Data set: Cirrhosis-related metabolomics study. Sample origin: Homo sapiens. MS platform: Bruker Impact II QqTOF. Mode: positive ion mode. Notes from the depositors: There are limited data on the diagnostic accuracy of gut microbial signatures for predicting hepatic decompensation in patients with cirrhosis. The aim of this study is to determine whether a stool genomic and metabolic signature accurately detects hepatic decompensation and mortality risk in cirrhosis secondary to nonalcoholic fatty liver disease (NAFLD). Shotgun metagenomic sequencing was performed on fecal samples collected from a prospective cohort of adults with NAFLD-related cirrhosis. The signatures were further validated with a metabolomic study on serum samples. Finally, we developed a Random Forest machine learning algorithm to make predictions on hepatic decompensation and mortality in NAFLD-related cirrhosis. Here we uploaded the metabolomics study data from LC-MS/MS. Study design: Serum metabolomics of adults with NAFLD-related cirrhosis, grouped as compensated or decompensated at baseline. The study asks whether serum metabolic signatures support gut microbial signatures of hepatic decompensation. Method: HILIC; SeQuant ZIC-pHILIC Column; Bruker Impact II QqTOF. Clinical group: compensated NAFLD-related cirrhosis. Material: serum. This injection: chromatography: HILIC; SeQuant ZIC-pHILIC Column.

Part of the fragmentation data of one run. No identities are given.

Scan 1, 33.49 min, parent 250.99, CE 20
Strong (>30%) | 196.97,223.98,241.99,250.99

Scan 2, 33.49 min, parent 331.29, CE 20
Strong (>30%) | 91.06,149.03

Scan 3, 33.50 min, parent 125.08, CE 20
Strong (>30%) | 125.08

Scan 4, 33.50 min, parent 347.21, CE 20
Strong (>30%) | 313.28

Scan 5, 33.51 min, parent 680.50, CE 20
Strong (>30%) | 663.46,664.47
Medium (5-30%) | 607.40,608.41,665.47

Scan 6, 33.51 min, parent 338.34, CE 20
Strong (>30%) | 90.06,338.35

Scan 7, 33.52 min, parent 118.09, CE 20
Strong (>30%) | 72.08
Medium (5-30%) | 70.07

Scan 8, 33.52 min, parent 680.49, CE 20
Strong (>30%) | 663.47,664.47
Medium (5-30%) | 607.40,608.41,665.47

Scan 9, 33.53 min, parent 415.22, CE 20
Strong (>30%) | 119.09

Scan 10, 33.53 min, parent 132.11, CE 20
Strong (>30%) | 86.10
Medium (5-30%) | 89.08

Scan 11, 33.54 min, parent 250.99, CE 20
Strong (>30%) | 196.97,223.98,241.99,250.99

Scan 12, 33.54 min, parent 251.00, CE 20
Strong (>30%) | 196.97,223.98,241.99,250.99

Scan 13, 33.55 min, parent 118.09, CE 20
Strong (>30%) | 72.08
Medium (5-30%) | 70.07

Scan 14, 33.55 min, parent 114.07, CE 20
Strong (>30%) | 70.07,114.07

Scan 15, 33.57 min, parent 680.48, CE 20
Strong (>30%) | 607.40,663.47,664.47
Medium (5-30%) | 608.40,665.47

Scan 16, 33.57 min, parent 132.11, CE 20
Strong (>30%) | 86.10
Medium (5-30%) | 89.07

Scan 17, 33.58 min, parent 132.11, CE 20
Strong (>30%) | 86.10
Medium (5-30%) | 89.07

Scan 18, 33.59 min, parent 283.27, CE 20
Strong (>30%) | 265.01

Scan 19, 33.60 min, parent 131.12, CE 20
Strong (>30%) | 86.10
Medium (5-30%) | 69.07,84.08,89.08

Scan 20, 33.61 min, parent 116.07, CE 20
Strong (>30%) | 72.08
Medium (5-30%) | 70.07

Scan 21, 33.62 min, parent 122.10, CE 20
Strong (>30%) | 122.10

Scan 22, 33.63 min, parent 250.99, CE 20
Strong (>30%) | 196.97,223.98,241.99,251.00

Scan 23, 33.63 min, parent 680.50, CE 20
Strong (>30%) | 663.46,664.47
Medium (5-30%) | 607.40,665.47

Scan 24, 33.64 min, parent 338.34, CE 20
Strong (>30%) | 90.06,338.35

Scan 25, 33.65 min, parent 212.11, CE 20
Strong (>30%) | 212.10

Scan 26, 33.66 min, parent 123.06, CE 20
Strong (>30%) | 122.10

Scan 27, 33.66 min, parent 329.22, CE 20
Strong (>30%) | 91.06

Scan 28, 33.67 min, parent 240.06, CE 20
Strong (>30%) | 160.10

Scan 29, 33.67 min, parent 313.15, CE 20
Strong (>30%) | 91.06,149.03

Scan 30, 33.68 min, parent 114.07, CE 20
Strong (>30%) | 70.07,114.07

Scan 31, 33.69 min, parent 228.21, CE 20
Strong (>30%) | 67.06,81.07,95.09

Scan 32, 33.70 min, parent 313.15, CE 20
Strong (>30%) | 91.06,311.21
Medium (5-30%) | 149.03

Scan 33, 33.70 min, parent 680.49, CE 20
Strong (>30%) | 663.47,664.47
Medium (5-30%) | 607.40,608.40,665.47

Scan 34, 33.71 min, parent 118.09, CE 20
Strong (>30%) | 72.08
Medium (5-30%) | 70.07

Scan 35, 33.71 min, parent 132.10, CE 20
Strong (>30%) | 86.10
Medium (5-30%) | 89.08

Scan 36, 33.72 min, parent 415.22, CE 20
Strong (>30%) | 119.09

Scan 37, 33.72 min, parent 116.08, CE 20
Strong (>30%) | 70.07,72.08
Medium (5-30%) | 114.07

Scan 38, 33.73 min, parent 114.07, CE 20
Strong (>30%) | 70.07,114.07

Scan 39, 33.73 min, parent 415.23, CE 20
Strong (>30%) | 119.09
Medium (5-30%) | 135.09

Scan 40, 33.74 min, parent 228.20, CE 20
Strong (>30%) | 67.06,83.09,95.09,109.11

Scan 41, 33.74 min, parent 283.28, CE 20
Strong (>30%) | 282.11

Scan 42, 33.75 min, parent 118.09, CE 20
Strong (>30%) | 72.08

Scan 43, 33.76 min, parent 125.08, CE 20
Strong (>30%) | 84.05,125.08

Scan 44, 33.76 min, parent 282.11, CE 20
Strong (>30%) | 73.03,282.11

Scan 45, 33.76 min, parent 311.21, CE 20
Strong (>30%) | 91.06,149.03,311.21

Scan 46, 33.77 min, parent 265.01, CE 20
Strong (>30%) | 223.98,241.99,250.99
Medium (5-30%) | 98.99,196.97,251.99

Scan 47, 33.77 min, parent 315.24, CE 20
Strong (>30%) | 91.06

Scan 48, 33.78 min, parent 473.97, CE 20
Strong (>30%) | 473.97

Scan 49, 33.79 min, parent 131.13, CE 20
Strong (>30%) | 86.10

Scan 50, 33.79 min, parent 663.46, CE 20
Strong (>30%) | 663.46

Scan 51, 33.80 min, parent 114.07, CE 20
Strong (>30%) | 70.07,114.07

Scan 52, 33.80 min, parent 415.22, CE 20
Strong (>30%) | 119.09

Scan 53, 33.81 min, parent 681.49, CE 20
Strong (>30%) | 663.47,664.47
Medium (5-30%) | 607.40,608.40,665.47

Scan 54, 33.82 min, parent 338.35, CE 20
Strong (>30%) | 90.06,338.35

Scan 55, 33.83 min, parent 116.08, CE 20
Strong (>30%) | 70.07,72.08

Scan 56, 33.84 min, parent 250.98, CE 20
Strong (>30%) | 196.97,223.98,241.99,250.99

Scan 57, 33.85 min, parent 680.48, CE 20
Strong (>30%) | 663.46,664.47
Medium (5-30%) | 607.40,608.40,665.47

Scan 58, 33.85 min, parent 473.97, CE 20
Strong (>30%) | 464.97,473.96

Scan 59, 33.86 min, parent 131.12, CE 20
Strong (>30%) | 86.10
Medium (5-30%) | 69.07

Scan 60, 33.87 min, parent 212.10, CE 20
Strong (>30%) | 212.10
